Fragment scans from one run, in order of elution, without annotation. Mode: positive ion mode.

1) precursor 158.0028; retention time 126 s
mass/charge rel_int
125.0024 999
106.9919 444
97.0076 418
78.9971 82

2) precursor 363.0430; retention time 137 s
mass/charge rel_int
353.0592 999
363.0434 544
335.0480 446
208.0393 283
226.0499 126
354.0624 90
180.0444 78
317.0358 74
344.0539 71
84.9596 62

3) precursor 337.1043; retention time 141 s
mass/charge rel_int
337.1041 999
308.9077 794
290.8965 790
314.9262 552
286.9311 254
296.9161 252
314.8824 224
295.9189 190
318.9033 168
291.8950 137

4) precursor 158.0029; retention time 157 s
mass/charge rel_int
125.0025 999
106.9919 474
97.0076 415
78.9972 90

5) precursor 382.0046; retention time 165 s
mass/charge rel_int
358.9890 999
376.9995 200
340.9778 142
359.9922 67

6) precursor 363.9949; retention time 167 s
mass/charge rel_int
358.9889 999
340.9789 155
346.8995 141
232.9283 84
359.9918 82
318.9039 80
336.9140 63
250.9382 31

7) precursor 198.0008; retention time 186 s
mass/charge rel_int
174.9850 999
198.0009 372
125.0025 138
156.9743 81
158.0029 71
106.9919 62
179.9902 41
84.9598 40
176.0131 35

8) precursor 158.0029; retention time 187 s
mass/charge rel_int
125.0025 999
106.9919 458
97.0076 430
78.9972 85

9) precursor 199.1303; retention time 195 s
mass/charge rel_int
125.0026 999
158.0030 459
106.9920 458
176.9809 381
199.1302 345
174.9850 309
176.0134 239
84.9598 198
97.0076 162
175.9556 127

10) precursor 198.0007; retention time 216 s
mass/charge rel_int
174.9849 999
198.0008 365
125.0025 228
158.0028 112
106.9919 106
156.9743 83
176.0132 57
84.9598 41
179.9904 39
97.0076 34

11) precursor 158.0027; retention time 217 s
mass/charge rel_int
125.0024 999
106.9919 442
97.0075 423
78.9971 82

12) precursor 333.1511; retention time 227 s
mass/charge rel_int
333.1513 999
135.0028 955
227.2006 393
149.0599 371
236.9651 106
264.9594 44
316.8891 39
150.0628 36

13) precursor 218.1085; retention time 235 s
mass/charge rel_int
200.1280 999
218.1091 443
84.9598 143
172.9535 139
56.9653 111
180.9304 77
199.9968 76
149.0121 72
105.0335 68
177.0072 65

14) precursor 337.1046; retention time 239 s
mass/charge rel_int
290.8962 999
308.9074 918
337.1059 805
314.9261 541
286.9338 265
314.8818 246
296.9153 208
232.9281 174
320.0891 148
250.9394 130

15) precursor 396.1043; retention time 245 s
mass/charge rel_int
396.1050 999
378.8718 273
368.8741 241
89.0597 127
204.0326 68
220.0275 53
274.8972 45
386.8822 43
350.8720 39
149.1387 37

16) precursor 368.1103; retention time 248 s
mass/charge rel_int
368.1106 999
298.9364 101
226.9149 51
321.1228 25
316.9146 23
316.9474 18
352.4163 15
52.9058 11

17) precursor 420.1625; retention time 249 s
mass/charge rel_int
420.1624 999
71.0857 110
216.0994 68
149.0229 66
378.8746 53
90.9767 46
350.8843 41
232.9282 41
227.2004 39
368.8887 37

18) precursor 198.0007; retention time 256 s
mass/charge rel_int
174.9849 999
125.0025 437
198.0009 383
158.0029 204
106.9920 196
176.0132 120
84.9597 85
156.9744 78
97.0076 70
175.9554 63

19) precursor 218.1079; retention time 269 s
mass/charge rel_int
200.1280 999
218.1085 786
172.9530 187
84.9598 144
149.0117 107
105.0333 79
177.0071 74
180.9311 64
199.9966 62
88.9524 59

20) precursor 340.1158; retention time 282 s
mass/charge rel_int
276.9537 999
340.1149 953
308.0879 845
204.9330 608
294.9643 418
312.8776 335
186.9224 245
222.9434 103
258.9445 95
90.9764 93

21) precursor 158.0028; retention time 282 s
mass/charge rel_int
125.0024 999
97.0076 439
106.9919 432
78.9971 80
102.0913 62
112.1119 35
84.9597 30

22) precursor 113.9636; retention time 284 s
mass/charge rel_int
71.0294 999
80.0345 187
72.9373 83
100.0242 51
90.9476 41
62.0242 41
70.0290 41
84.9598 35

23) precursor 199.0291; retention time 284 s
mass/charge rel_int
125.0025 999
106.9919 465
158.0028 422
174.9849 295
176.0132 285
97.0076 177
84.9598 129
176.9808 112
175.9555 93
184.9608 63

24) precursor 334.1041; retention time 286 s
mass/charge rel_int
334.1046 999
90.9767 121
227.2007 107
288.1229 101
228.1014 26
306.0725 19
228.2034 17
274.1447 16
135.0027 13
169.2086 13

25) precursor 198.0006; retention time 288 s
mass/charge rel_int
174.9849 999
125.0025 609
198.0007 409
158.0029 300
106.9919 246
176.0133 175
84.9597 115
97.0074 87
156.9747 81
170.1175 77

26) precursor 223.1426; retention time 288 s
mass/charge rel_int
176.9806 999
199.9965 972
194.9914 155
113.9636 105
159.9691 104
155.9746 103
141.9586 79
177.9567 68
56.9652 66
181.9859 66

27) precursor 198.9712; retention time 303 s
mass/charge rel_int
125.0025 999
106.9919 450
158.0029 447
174.9849 303
176.0131 245
84.9597 161
97.0076 156
175.9554 84
176.9808 69
184.9608 68

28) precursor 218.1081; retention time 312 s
mass/charge rel_int
200.1280 999
218.1090 570
172.9532 199
84.9598 118
105.0336 93
149.0125 82
199.9959 70
180.9313 40
163.9623 38
190.9633 37

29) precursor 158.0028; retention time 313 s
mass/charge rel_int
125.0025 999
97.0076 427
106.9919 426
78.9971 77
112.1120 67
84.9597 46
112.0756 41
102.0913 36
90.9766 30

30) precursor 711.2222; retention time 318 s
mass/charge rel_int
398.0910 999
416.1013 250
316.0851 158
399.0941 87
370.0597 52
334.0956 48

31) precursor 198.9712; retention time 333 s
mass/charge rel_int
125.0025 999
158.0029 483
106.9919 465
176.0132 288
174.9848 176
84.9597 161
97.0076 135
175.9553 101
74.0966 95
176.9811 70

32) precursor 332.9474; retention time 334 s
mass/charge rel_int
135.0028 999
227.2006 495
149.0595 425
236.9656 185
150.0630 54
264.9595 47
218.9544 46
288.8911 35
225.0413 34
105.0337 33

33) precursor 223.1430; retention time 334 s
mass/charge rel_int
199.9965 999
176.9805 941
113.9637 236
159.9689 196
141.9586 162
194.9910 143
155.9747 129
177.9561 111
200.9715 107
223.1418 102

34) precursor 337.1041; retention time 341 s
mass/charge rel_int
337.1004 999
290.8960 208
308.9072 127
232.9273 75
314.8811 43
250.9384 38
291.8937 18
314.9231 16
84.9594 13
332.8925 12

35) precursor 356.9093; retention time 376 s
mass/charge rel_int
90.9766 999
220.9346 615
288.9211 195
320.8603 46

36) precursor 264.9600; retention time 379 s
mass/charge rel_int
135.0028 999
223.9287 256
232.9353 220
90.9768 55
218.9545 38
95.0858 34
84.9601 33
135.1166 31
130.1600 31

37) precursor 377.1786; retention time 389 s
mass/charge rel_int
377.1781 999
227.2011 754
290.8963 470
308.9077 376
336.1208 191
298.3669 53
182.7935 52
102.0672 51
298.1424 45
57.0705 38

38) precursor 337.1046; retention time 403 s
mass/charge rel_int
337.1000 999
290.8971 549
308.9068 475
232.9277 116
250.9370 90
291.8951 67
90.9769 51

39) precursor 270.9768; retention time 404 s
mass/charge rel_int
135.0028 999
84.9598 155
192.9110 131
220.9050 66
210.9215 63
248.9005 57
95.0856 45
266.9137 34
126.8280 32
81.0702 30

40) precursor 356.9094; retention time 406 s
mass/charge rel_int
90.9766 999
220.9347 603
288.9211 233
320.8581 74

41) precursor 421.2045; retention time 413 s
mass/charge rel_int
421.2008 999
227.2008 877
90.9769 103
247.7691 80
64.9140 62
107.1010 61
71.0857 58
51.9531 55

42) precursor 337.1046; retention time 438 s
mass/charge rel_int
337.1017 999
290.8956 264
308.9059 236
90.9769 102
184.8888 61
284.9272 59
323.9623 54
198.2256 54

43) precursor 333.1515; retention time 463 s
mass/charge rel_int
333.1514 999
135.0028 284
227.2010 282
149.0599 163
129.9876 146
150.0632 60
291.8637 39
141.0762 34
72.9201 30
62.9820 28

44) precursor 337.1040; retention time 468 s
mass/charge rel_int
337.1006 999
184.8887 260
278.8988 81
300.1577 80
308.9035 61
214.9623 60
128.8778 57
68.9982 54
77.0281 54
68.9292 52

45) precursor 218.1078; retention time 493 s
mass/charge rel_int
200.1282 999
218.1089 777
82.9449 459
90.9767 161
190.0850 57
80.9482 51
69.0031 36

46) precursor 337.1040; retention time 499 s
mass/charge rel_int
337.1014 999
184.8890 646
200.8625 87
204.2337 71

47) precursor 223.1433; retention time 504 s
mass/charge rel_int
155.9747 999
200.9724 760
177.9564 663
156.9825 375
174.9933 172
113.9636 147
137.9642 139
132.9586 132
141.9588 125
223.1422 116

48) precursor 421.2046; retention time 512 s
mass/charge rel_int
421.2010 999
227.2004 271
90.9766 261
284.8138 218
80.9479 198
216.9227 82
158.9642 80
146.9821 78
321.1430 77

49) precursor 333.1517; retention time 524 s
mass/charge rel_int
333.1518 999
129.9878 360
227.2007 166
149.0597 155
197.9739 65
309.8752 50
199.1464 35
103.1194 34
211.9589 34
167.9857 34

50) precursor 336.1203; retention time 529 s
mass/charge rel_int
336.1200 999
90.9764 428
158.9639 277
200.8628 221
226.9510 91
118.8881 52
113.9709 49
137.9337 49

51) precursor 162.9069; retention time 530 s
mass/charge rel_int
121.0646 999
116.0530 704
162.9073 677
105.0331 491
104.8915 401
67.0451 348
55.9411 325

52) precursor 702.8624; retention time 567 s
mass/charge rel_int
226.9514 999
158.9642 604
90.9766 405
59.0495 140
362.9251 79
293.2468 47
446.6956 44
335.7253 44

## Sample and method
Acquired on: Q Exactive
Study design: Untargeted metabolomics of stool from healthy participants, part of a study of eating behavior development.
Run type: standard
Method: C18 RP-UHPLC, Q Exactive, positive mode
Dataset: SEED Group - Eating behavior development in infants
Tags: Metabolomics
